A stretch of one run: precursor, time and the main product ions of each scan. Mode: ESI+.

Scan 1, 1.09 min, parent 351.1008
mz,intensity
193.0538,1
193.0681,3
231.0853,3
259.0796,3
269.2064,4
277.0856,11
351.0987,100

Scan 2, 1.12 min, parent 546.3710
mz,intensity
120.9709,6
133.0863,8
177.1119,6
207.9998,54
247.2066,8
339.2913,30
352.1033,6
361.2745,19
441.2140,8
442.2136,5
449.3697,13
459.2528,22
537.8597,19
546.3754,100

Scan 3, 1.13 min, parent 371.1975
mz,intensity
59.0623,100
85.0281,8
116.9697,8
129.0528,3
195.0337,4
268.2581,3
268.2677,11
280.1032,3
329.0055,4
353.2707,16
371.1976,24

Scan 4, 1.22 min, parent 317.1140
mz,intensity
98.9742,4
152.9286,2
154.9388,6
196.9106,7
196.9551,2
256.9645,91
257.9717,11
282.2526,12
317.1114,100

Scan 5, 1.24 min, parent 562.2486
mz,intensity
136.9295,2
192.9587,5
267.1697,3
321.2143,4
455.7502,1
457.2022,73
465.3784,5
475.2147,31
482.4082,4
532.2333,13
562.2482,100

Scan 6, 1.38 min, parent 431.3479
mz,intensity
59.0626,85
116.9677,4
195.0354,11
237.0827,16
431.3479,100

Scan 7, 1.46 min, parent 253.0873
mz,intensity
59.0628,34
88.9378,3
114.9554,2
116.9684,62
134.9789,5
152.9858,2
195.0365,100
253.0909,10

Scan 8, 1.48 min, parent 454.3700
mz,intensity
89.0611,21
104.1044,7
133.0838,24
149.0237,11
177.1118,13
184.0776,5
239.1468,9
265.2514,5
283.1725,62
313.2794,29
337.2967,11
393.2357,5
419.2450,22
437.3474,100

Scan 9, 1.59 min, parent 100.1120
mz,intensity
53.0411,5
55.0569,100
83.0878,77
100.1137,51

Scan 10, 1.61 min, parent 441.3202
mz,intensity
59.0622,42
89.0566,9
121.0648,9
133.0887,7
154.9359,4
165.0912,8
247.2058,8
291.2250,19
315.1907,9
340.2085,12
364.1940,6
383.3083,6
423.3387,10
441.3171,100

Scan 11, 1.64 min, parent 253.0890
mz,intensity
59.0621,43
88.9370,4
114.9533,4
116.9680,76
134.9781,4
195.0356,100
253.0885,13

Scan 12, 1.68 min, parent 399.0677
mz,intensity
55.0532,4
59.0603,3
59.0686,11
85.0320,12
101.0974,9
195.0334,17
199.0630,8
199.0789,8
241.1374,14
256.9649,62
296.2966,33
296.3140,5
299.1612,28
338.9649,100

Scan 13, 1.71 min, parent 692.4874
mz,intensity
184.0729,13
261.2197,4
459.2435,4
479.3336,7
496.3212,7
496.3477,14
497.3451,37
498.3444,80
518.3190,38
528.3211,19
589.1823,4
632.2661,8
675.4669,19
692.4954,100

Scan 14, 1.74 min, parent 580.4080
mz,intensity
184.0734,39
504.3421,4
522.3538,100
580.4072,14

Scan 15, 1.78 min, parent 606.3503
mz,intensity
103.0213,3
145.0669,3
147.0471,18
189.0917,2
191.0717,6
217.0170,3
217.0290,4
235.0945,3
389.2575,3
409.2231,17
546.3434,6
571.3041,7
589.3214,2
606.3511,100

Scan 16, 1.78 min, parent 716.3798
mz,intensity
184.0731,19
439.3432,6
504.3461,5
522.3546,100
716.3845,18

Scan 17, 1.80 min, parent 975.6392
mz,intensity
184.0716,3
478.3298,3
496.3387,100
522.3532,21
975.6390,39

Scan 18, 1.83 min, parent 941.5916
mz,intensity
290.2737,1
290.2898,1
308.2956,2
339.2906,39
389.2642,1
444.2811,6
462.2947,54
480.3076,56
618.0113,1
619.0259,4
637.1757,2
789.4111,3
897.4111,1
941.6028,100

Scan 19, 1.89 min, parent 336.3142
mz,intensity
89.0610,27
95.0887,2
107.0703,3
133.0856,8
151.0969,100
195.0331,6
237.0875,3
301.2872,4
319.2895,38

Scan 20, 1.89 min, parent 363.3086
mz,intensity
59.0628,15
89.0603,17
89.0714,3
133.0878,23
142.9725,9
151.0964,4
166.9838,5
195.0327,5
195.1200,59
195.1338,15
242.9471,17
303.2162,100
303.2334,19

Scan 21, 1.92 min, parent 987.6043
mz,intensity
339.2905,11
367.2845,29
419.2509,1
427.0144,5
462.2957,7
480.3069,46
508.3036,25
523.3510,1
707.2471,10
793.1951,1
987.6021,100

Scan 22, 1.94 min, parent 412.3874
mz,intensity
59.0619,71
85.0280,10
100.1133,36
149.0202,7
150.0266,6
217.0157,53
218.0216,68
232.9859,11
292.9991,13
296.3031,5
352.0450,8
395.2709,7
395.3691,10
412.3893,100

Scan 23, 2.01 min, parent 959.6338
mz,intensity
339.2901,19
462.2981,16
480.3083,100
522.3557,5

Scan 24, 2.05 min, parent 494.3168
mz,intensity
116.9668,13
134.9783,2
195.0356,100
282.2798,7
300.2882,4
494.3187,18

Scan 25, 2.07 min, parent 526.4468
mz,intensity
89.0604,14
133.0858,26
177.1115,14
221.1380,4
239.1488,3
283.1752,4
327.2013,100
453.1197,4
509.1869,7
509.4040,21

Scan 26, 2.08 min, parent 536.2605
mz,intensity
161.9613,7
184.0748,9
192.9568,3
195.0390,5
236.0008,3
237.0803,4
339.2901,4
357.2977,6
415.1932,64
433.2014,20
475.2125,3
476.2445,100
494.2545,4
536.2661,31

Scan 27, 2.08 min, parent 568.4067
mz,intensity
104.1078,3
184.0732,14
374.3026,3
492.3452,7
510.3545,100
568.4100,12

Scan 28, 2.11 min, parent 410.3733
mz,intensity
59.0622,54
149.0235,16
167.0333,2
261.1479,2
279.1615,1
352.3185,2
374.3019,2
392.3515,1
393.2266,5
410.3730,100

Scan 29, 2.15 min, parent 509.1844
mz,intensity
104.1068,17
105.1073,6
124.9985,3
159.0865,4
184.0725,13
223.0530,11
271.1961,5
321.0328,5
367.2811,5
368.2863,49
397.0535,10
453.1288,39
464.3202,3
509.1822,100

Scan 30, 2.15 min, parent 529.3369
mz,intensity
86.0980,1
104.1069,4
195.0370,1
329.2010,6
330.2094,2
335.2153,7
415.1241,1
456.1438,1
468.3173,1
469.3005,5
470.2721,36
486.2756,2
512.1956,3
529.3439,100

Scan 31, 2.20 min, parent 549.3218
mz,intensity
119.0858,30
120.0887,12
133.0643,7
134.0678,2
263.1274,7
264.1320,6
307.1179,2
308.1219,2
397.2017,3
398.2054,8
412.1836,5
531.2767,2
532.2769,100

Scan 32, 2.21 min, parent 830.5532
mz,intensity
119.0830,1
252.2750,3
264.2738,1
282.2782,40
300.2048,2
300.2868,22
307.1449,1
464.3150,2
531.2762,9
548.2974,1
636.4034,4
769.4331,2
769.4677,2
830.5530,100

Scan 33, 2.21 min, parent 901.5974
mz,intensity
119.0856,2
292.2969,4
310.3116,4
390.2729,3
420.2922,6
438.2975,58
446.2976,10
464.3138,97
531.2864,4
532.2811,5
533.2877,2
548.3235,2
748.4509,3
901.6083,100

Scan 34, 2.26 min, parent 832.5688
mz,intensity
266.2840,1
284.2941,11
302.3055,45
397.2011,1
411.1780,1
531.2750,7
553.2630,1
832.5696,100

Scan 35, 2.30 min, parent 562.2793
mz,intensity
161.9624,4
379.2493,2
441.2081,92
459.2137,12
502.2581,100
503.2517,4

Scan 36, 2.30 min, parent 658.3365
mz,intensity
116.9689,11
134.9742,2
195.0361,100
292.3023,8
310.3080,3
459.2713,3
464.3152,50
464.4235,3
475.3353,2
599.3330,4
658.3411,86

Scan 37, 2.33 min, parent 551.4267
mz,intensity
119.0858,31
120.0898,12
237.1644,8
238.1677,8
292.3016,8
295.1935,47
310.1357,5
313.2067,6
414.1921,9
464.3156,54
491.2213,11
493.3445,13
534.2887,100
551.4341,36

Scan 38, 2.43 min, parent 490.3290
mz,intensity
100.1133,1
155.0111,1
195.0358,1
275.2728,1
318.3154,16
336.3253,12
416.2873,3
429.2126,1
447.2710,1
455.3278,1
472.3207,12
490.3288,100

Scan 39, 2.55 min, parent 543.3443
mz,intensity
86.1015,2
104.1070,11
217.0189,5
218.0226,2
341.3057,9
349.2835,7
379.2627,3
459.2166,8
477.2183,2
483.1823,7
506.2879,6
506.3613,20
513.8072,7
543.3433,100

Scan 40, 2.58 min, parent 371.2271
mz,intensity
59.0630,12
116.9659,14
134.9784,2
159.0133,3
184.8523,2
195.0335,31
268.2640,14
268.9429,4
295.0001,4
310.9906,3
326.3059,42
329.0089,2
354.3380,12
371.2271,100

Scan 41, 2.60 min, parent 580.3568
mz,intensity
192.9567,4
323.2226,6
395.3524,65
408.3436,8
417.3355,5
459.2135,56
475.3158,9
477.2281,11
519.2548,9
520.2692,59
537.2861,8
537.3076,6
562.3533,17
580.3560,100

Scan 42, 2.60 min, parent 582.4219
mz,intensity
104.1081,2
184.0734,11
459.2181,2
506.3569,7
520.2665,3
524.3689,100
582.4231,10

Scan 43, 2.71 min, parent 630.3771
mz,intensity
100.1129,9
119.0848,18
133.0628,5
263.1269,6
300.2873,3
307.1148,3
355.0730,2
397.1981,6
397.2159,3
411.1764,5
436.3752,2
531.2742,66
546.3372,2
630.3788,100

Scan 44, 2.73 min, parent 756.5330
mz,intensity
100.1134,43
120.0889,38
195.0316,14
217.0051,7
353.2744,14
425.2701,9
425.3102,16
425.7794,31
426.2884,100
477.2235,11
637.2983,38
643.4642,25
659.2726,39
694.1915,20

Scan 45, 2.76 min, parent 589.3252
mz,intensity
59.0624,18
201.0414,1
259.0663,2
259.0800,3
332.2922,1
349.3149,1
395.0661,4
437.1723,1
455.2167,1
511.2298,1
527.2197,1
531.2759,1
587.4254,2
589.3228,100

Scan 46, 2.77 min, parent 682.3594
mz,intensity
313.2769,5
316.3043,4
350.2595,6
350.7494,4
350.7662,6
351.2614,5
351.7591,4
516.4046,7
516.9030,14
517.3924,4
581.2449,8
637.2770,4
637.3080,16
682.3631,100

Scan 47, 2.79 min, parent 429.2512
mz,intensity
85.0284,2
295.1936,100
313.2057,11
369.2305,12
411.3476,2
429.2504,85

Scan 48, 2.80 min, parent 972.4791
mz,intensity
337.0238,3
393.0863,17
469.1195,12
525.1486,7
525.1799,21
525.1996,5
581.2252,6
581.2465,61
637.2975,100
642.3099,8
642.3517,22
654.3439,2

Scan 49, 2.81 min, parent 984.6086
mz,intensity
581.2405,11
637.3022,100
654.3283,51
984.6073,5

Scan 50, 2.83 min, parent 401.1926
mz,intensity
141.0498,1
175.1492,1
240.2286,1
289.0668,11
301.1379,3
341.0940,1
383.3259,1
401.1913,100

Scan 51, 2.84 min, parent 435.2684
mz,intensity
104.9923,11
301.2119,6
353.2658,100
375.2437,18
435.2702,25

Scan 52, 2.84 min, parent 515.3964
mz,intensity
216.9965,5
223.0447,5
231.1430,9
295.1934,33
313.2070,8
321.2078,20
350.2590,100
353.2699,18
387.2342,4
395.2059,6
395.2522,5
455.2136,8
455.2699,32
515.3947,65

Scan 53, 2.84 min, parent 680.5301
mz,intensity
239.2352,15
240.2384,17
313.2731,56
314.2772,64
315.2796,34
331.2839,85
332.2880,100
333.2910,65
348.3098,43
349.3149,60
350.2567,79
350.3158,35
515.3934,74
680.5370,7

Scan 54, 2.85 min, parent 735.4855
mz,intensity
295.1932,26
313.2110,3
351.2137,2
369.2305,10
369.2487,2
387.2380,11
405.2055,8
461.2922,3
607.4362,5
607.4599,11
625.4679,22
699.5052,28
733.1284,2
735.4799,100

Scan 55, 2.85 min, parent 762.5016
mz,intensity
295.1916,20
296.1995,4
369.2399,5
430.2558,5
431.2534,4
432.2244,60
450.2310,4
625.4801,4
626.4768,5
628.4705,6
699.5009,9
700.4846,4
700.5079,7
762.5038,100

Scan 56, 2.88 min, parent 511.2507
mz,intensity
184.0754,5
213.0042,6
217.0165,5
353.2726,5
377.1987,19
390.9721,11
395.2127,4
450.2454,6
450.9961,3
451.2362,100
466.3227,3
511.2536,28

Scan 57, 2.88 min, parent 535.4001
mz,intensity
89.0608,8
133.0848,9
177.1130,9
195.0331,9
205.0606,4
221.1413,4
353.2619,9
394.3384,32
414.7592,3
414.9642,3
428.0945,5
517.3550,19
526.8878,47
535.4009,100

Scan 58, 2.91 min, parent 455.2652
mz,intensity
59.0636,4
85.0305,10
261.1096,13
266.2564,3
321.2099,100
325.2473,3
335.0610,6
339.2242,9
395.0833,9
395.2479,26
395.2669,11
455.2637,62

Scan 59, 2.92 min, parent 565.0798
mz,intensity
116.9676,4
195.0360,21
268.9483,2
295.0014,2
310.9973,5
329.0081,7
371.0512,100
444.2295,8
462.2293,2
466.3271,5
504.2809,3
505.2759,16
565.0823,7

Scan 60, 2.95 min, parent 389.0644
mz,intensity
116.9678,30
134.9780,4
195.0356,100
371.0528,20
389.0638,6

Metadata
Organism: Mus musculus
This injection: treatment: high-fat diet (54% kcal lard); genotype: wild type; method: QTOF positive mode; strain: BKS (C57BLKS/J); material: sciatic nerve; time: 36 weeks of age
Project: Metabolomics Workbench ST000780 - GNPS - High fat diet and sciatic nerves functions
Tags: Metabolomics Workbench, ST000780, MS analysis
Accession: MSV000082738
